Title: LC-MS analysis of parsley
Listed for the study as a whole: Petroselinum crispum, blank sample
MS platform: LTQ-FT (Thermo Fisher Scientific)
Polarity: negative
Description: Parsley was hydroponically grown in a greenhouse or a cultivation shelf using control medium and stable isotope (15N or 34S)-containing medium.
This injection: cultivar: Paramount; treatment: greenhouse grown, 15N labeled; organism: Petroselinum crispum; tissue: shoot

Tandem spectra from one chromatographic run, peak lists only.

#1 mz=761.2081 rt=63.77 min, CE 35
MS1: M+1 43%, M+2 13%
(409.244,14)
(427.259,41)
(428.183,37)
(452.435,19)
(571.080,30)
(572.125,76)
(573.303,19)
(574.224,69)
(615.193,48)
(616.232,100)
(617.209,12)
(618.188,39)
(656.249,43)
(718.069,53)

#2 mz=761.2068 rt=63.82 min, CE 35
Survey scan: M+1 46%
(409.247,14)
(427.254,47)
(451.319,11)
(469.284,14)
(495.220,6)
(509.251,18)
(571.208,70)
(573.360,75)
(615.206,100)
(617.114,44)
(655.340,23)
(659.217,9)
(699.163,7)
(717.102,23)

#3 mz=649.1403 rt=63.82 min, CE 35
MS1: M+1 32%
(605.246,100)
(617.220,6)
(631.163,9)

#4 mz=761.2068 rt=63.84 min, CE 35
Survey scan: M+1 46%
(410.132,14)
(427.140,28)
(428.225,41)
(571.075,43)
(572.170,53)
(573.194,29)
(574.235,87)
(615.130,51)
(616.130,100)
(617.017,22)
(618.142,52)
(656.334,32)
(717.220,20)
(718.127,39)

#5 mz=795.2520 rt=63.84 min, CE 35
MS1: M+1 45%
(496.283,3)
(545.069,4)
(563.257,4)
(613.317,4)
(661.304,4)
(730.966,16)
(751.363,100)
(772.861,19)
(777.440,3)

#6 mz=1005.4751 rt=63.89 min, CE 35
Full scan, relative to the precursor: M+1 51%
(309.197,100)
(587.192,3)
(917.089,8)
(925.499,4)
(943.440,12)
(977.641,3)
(986.076,11)
(987.311,43)

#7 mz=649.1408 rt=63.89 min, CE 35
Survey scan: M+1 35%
(491.221,9)
(587.930,4)
(605.215,100)
(630.229,5)
(631.145,31)

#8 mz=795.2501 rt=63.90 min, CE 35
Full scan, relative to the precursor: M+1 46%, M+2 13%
(730.829,13)
(751.188,100)

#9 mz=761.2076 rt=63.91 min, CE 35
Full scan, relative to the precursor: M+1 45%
(409.211,13)
(427.151,35)
(428.280,33)
(510.205,19)
(571.137,27)
(572.136,73)
(573.147,18)
(574.197,59)
(615.153,44)
(616.198,100)
(617.013,13)
(618.042,36)
(656.359,36)
(717.565,23)

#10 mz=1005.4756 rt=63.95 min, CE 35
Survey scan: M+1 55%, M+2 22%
(290.883,4)
(308.009,6)
(309.024,100)
(943.480,9)
(985.922,5)
(987.039,19)

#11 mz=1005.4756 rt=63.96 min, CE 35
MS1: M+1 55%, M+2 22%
(290.985,5)
(309.149,100)
(310.170,33)
(944.447,14)
(985.909,3)
(987.702,5)
(988.323,16)

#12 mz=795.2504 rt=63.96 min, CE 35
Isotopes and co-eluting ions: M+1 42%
(563.278,4)
(748.416,3)
(751.186,100)
(777.142,4)

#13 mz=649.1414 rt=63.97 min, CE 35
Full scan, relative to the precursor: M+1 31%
(491.227,23)
(605.185,100)
(630.441,11)
(631.193,68)

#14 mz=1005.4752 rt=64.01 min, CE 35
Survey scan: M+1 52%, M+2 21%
(291.258,4)
(308.259,19)
(309.165,100)
(943.531,11)
(986.177,5)
(987.282,22)

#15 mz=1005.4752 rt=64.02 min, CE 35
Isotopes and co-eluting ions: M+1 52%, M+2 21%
(309.079,100)
(310.045,18)
(944.292,21)
(988.232,18)

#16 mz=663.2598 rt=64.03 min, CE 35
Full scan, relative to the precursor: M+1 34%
(245.118,5)
(261.089,5)
(263.070,7)
(317.187,3)
(569.361,3)
(586.072,4)
(587.209,100)
(631.136,65)
(645.111,6)

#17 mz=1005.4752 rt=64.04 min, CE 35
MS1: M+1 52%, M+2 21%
(309.096,100)
(310.147,17)
(311.040,42)
(563.465,3)
(607.154,8)
(744.019,4)
(831.266,7)
(919.410,4)
(920.155,5)
(945.574,7)
(989.367,12)

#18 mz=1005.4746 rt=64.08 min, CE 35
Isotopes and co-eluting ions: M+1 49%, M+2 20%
(309.205,100)
(310.193,36)
(644.301,3)
(918.268,3)
(962.075,9)
(985.932,5)
(987.479,5)
(988.444,17)

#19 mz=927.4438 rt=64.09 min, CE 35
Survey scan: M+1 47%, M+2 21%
(293.181,5)
(309.148,15)
(327.189,45)
(545.332,23)
(563.372,10)
(589.315,8)
(677.141,6)
(695.352,6)
(795.477,10)
(821.409,63)
(839.398,100)
(865.508,8)
(883.450,24)
(909.391,84)

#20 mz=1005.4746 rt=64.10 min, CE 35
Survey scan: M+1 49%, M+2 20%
(291.158,17)
(309.122,100)
(310.251,26)
(311.161,91)
(562.962,12)
(737.579,21)
(877.635,13)
(921.105,14)
(944.242,12)
(945.253,30)
(945.859,11)
(963.475,12)
(989.032,55)
(989.654,12)

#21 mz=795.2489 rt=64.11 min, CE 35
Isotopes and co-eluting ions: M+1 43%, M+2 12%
(537.531,4)
(587.150,4)
(718.551,4)
(732.172,8)
(749.902,9)
(752.271,100)
(777.124,4)

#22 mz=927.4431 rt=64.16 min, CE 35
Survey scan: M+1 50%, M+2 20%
(309.209,12)
(327.243,40)
(353.209,6)
(545.399,23)
(563.448,10)
(589.298,8)
(677.413,5)
(695.309,5)
(795.412,9)
(821.366,59)
(839.371,100)
(865.448,8)
(883.293,24)
(909.368,83)

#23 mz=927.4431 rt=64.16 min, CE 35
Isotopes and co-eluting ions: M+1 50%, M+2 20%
(309.231,16)
(327.201,53)
(328.279,15)
(545.293,26)
(546.401,13)
(796.486,11)
(821.459,39)
(822.382,63)
(839.355,62)
(840.408,100)
(883.273,18)
(884.403,24)
(909.411,50)
(910.315,80)

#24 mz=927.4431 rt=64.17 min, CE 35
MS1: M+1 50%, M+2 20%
(311.186,9)
(327.171,24)
(328.221,18)
(329.213,16)
(546.362,9)
(547.336,10)
(797.387,11)
(822.456,13)
(823.465,73)
(840.626,28)
(841.454,99)
(867.468,12)
(885.408,28)
(911.326,100)

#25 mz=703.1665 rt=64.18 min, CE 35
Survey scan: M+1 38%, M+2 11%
(451.277,7)
(615.215,3)
(617.132,6)
(658.457,5)
(659.144,100)

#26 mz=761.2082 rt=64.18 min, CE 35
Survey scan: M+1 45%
(409.252,13)
(427.129,59)
(451.248,7)
(469.208,14)
(471.095,7)
(509.287,20)
(571.080,74)
(573.247,80)
(585.244,9)
(615.241,100)
(617.150,37)
(655.287,27)
(699.160,10)
(717.025,25)

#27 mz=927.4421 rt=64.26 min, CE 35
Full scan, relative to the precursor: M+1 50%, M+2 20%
(309.201,15)
(327.210,43)
(545.284,21)
(563.321,13)
(589.370,8)
(677.400,6)
(695.284,7)
(795.544,9)
(821.318,63)
(839.360,100)
(865.487,7)
(883.360,21)
(908.685,9)
(909.362,73)

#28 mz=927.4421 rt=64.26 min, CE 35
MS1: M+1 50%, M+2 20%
(309.242,17)
(327.194,51)
(328.348,18)
(545.377,20)
(546.297,14)
(796.449,14)
(821.449,35)
(822.505,71)
(839.361,54)
(840.416,100)
(883.424,16)
(884.428,27)
(909.365,45)
(910.382,94)

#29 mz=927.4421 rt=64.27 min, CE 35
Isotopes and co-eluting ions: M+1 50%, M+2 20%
(327.213,26)
(328.181,17)
(329.241,16)
(546.460,8)
(547.416,10)
(797.370,9)
(822.722,18)
(823.492,49)
(840.412,21)
(841.414,100)
(867.389,9)
(885.389,21)
(910.560,9)
(911.354,77)

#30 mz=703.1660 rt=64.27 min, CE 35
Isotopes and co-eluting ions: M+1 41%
(451.151,6)
(617.078,5)
(659.143,100)

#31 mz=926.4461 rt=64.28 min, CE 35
(309.247,11)
(326.227,33)
(327.281,29)
(544.230,10)
(545.140,11)
(562.266,10)
(694.265,13)
(795.450,9)
(820.390,43)
(821.567,29)
(838.420,61)
(839.428,51)
(882.350,24)
(908.336,100)

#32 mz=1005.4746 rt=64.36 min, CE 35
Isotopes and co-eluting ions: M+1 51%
(291.180,6)
(309.265,100)
(943.329,8)
(987.197,26)

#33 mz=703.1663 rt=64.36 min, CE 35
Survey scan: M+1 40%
(451.287,6)
(617.131,6)
(659.008,100)

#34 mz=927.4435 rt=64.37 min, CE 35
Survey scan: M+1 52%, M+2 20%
(309.143,11)
(327.186,45)
(328.263,21)
(545.379,20)
(546.395,13)
(796.429,8)
(821.558,16)
(822.416,73)
(839.595,29)
(840.456,100)
(866.536,11)
(884.427,28)
(909.574,24)
(910.475,95)

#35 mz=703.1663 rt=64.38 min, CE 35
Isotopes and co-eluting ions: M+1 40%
(451.253,6)
(452.313,6)
(616.210,4)
(618.040,4)
(659.124,85)
(660.119,100)

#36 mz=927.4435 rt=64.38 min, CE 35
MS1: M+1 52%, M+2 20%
(327.184,18)
(328.186,20)
(329.244,21)
(546.304,12)
(547.296,20)
(797.427,7)
(822.339,11)
(823.476,60)
(839.237,8)
(840.588,19)
(841.461,100)
(885.375,28)
(910.894,14)
(911.501,82)

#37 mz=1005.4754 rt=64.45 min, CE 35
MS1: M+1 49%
(309.175,100)
(943.311,11)
(987.188,23)

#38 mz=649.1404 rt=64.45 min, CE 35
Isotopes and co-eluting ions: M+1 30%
(605.166,100)
(616.340,4)
(631.058,9)

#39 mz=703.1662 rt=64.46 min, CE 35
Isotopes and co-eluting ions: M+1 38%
(451.159,3)
(452.217,6)
(616.493,5)
(618.212,6)
(659.059,51)
(660.109,100)

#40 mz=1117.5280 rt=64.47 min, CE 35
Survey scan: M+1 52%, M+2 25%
(327.232,10)
(707.374,15)
(725.373,10)
(751.304,5)
(838.960,6)
(839.612,4)
(967.302,5)
(985.433,18)
(1011.384,73)
(1029.467,100)
(1055.281,16)
(1073.442,32)
(1098.802,22)
(1099.501,88)

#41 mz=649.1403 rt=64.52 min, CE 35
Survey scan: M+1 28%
(605.258,100)
(616.191,6)
(626.550,4)

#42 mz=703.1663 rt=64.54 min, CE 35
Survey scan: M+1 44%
(451.305,4)
(452.076,4)
(616.311,4)
(618.060,4)
(659.294,38)
(660.212,100)
(685.193,4)

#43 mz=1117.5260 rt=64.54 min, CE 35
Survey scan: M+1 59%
(327.297,12)
(641.406,3)
(707.410,16)
(725.404,4)
(751.209,8)
(839.429,9)
(985.489,8)
(1011.483,70)
(1029.480,100)
(1055.439,20)
(1073.392,34)
(1099.360,83)

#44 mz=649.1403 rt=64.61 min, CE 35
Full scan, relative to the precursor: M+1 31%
(605.277,100)
(627.094,4)
(631.218,5)

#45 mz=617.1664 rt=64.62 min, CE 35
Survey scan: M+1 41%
(211.200,6)
(289.232,3)
(409.184,100)
(453.089,13)
(471.069,6)
(573.207,54)

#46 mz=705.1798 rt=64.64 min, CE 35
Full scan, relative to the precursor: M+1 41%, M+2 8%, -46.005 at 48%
(619.179,4)
(659.431,3)
(660.229,6)
(661.173,100)

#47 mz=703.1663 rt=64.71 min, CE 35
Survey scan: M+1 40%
(451.253,7)
(659.067,100)

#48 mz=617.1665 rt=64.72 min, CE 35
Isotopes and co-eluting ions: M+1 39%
(211.111,6)
(409.189,100)
(453.234,14)
(573.167,50)

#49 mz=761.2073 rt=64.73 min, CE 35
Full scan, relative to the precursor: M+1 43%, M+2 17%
(409.136,8)
(427.167,28)
(451.211,11)
(469.181,10)
(471.340,7)
(473.090,9)
(509.414,12)
(571.140,39)
(573.170,48)
(615.197,100)
(617.091,41)
(655.181,15)
(717.243,16)
(743.284,11)

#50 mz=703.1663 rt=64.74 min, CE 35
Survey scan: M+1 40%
(660.333,16)
(661.140,100)

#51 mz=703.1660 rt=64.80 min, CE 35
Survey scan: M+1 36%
(451.137,7)
(659.066,100)

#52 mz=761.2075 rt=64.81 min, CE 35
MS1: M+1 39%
(409.191,18)
(427.274,50)
(451.188,11)
(453.176,7)
(469.218,13)
(509.302,13)
(571.187,68)
(573.291,78)
(615.222,100)
(617.150,42)
(621.390,8)
(655.200,24)
(699.175,10)
(717.100,26)

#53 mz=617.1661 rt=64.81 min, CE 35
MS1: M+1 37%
(211.234,7)
(289.114,3)
(409.249,100)
(453.169,17)
(573.253,54)
(599.069,4)

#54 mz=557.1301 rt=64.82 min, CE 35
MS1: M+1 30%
(349.188,3)
(471.205,6)
(513.162,100)
(535.001,5)

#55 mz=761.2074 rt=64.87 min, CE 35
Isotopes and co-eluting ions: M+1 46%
(409.133,12)
(427.185,41)
(451.228,6)
(453.173,6)
(469.285,13)
(471.258,4)
(509.292,15)
(571.160,61)
(573.256,60)
(615.213,100)
(617.161,36)
(655.258,29)
(659.069,5)
(717.138,16)

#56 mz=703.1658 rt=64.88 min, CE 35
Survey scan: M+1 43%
(451.139,7)
(659.047,100)

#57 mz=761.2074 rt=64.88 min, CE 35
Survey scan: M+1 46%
(410.178,16)
(427.125,26)
(428.189,41)
(470.290,18)
(510.413,12)
(571.056,32)
(572.153,66)
(573.181,20)
(574.278,69)
(615.367,65)
(616.182,100)
(618.179,60)
(656.235,28)
(718.162,41)

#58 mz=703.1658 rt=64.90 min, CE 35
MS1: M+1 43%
(659.338,9)
(660.080,100)
(682.022,4)

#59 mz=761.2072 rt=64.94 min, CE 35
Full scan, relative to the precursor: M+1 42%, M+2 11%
(427.118,24)
(428.297,31)
(571.065,39)
(572.122,52)
(573.289,36)
(574.242,62)
(615.232,41)
(616.193,100)
(617.311,21)
(618.097,34)
(656.368,26)
(660.267,14)
(718.129,20)
(743.428,12)

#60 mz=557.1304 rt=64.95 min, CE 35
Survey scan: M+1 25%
(513.247,100)
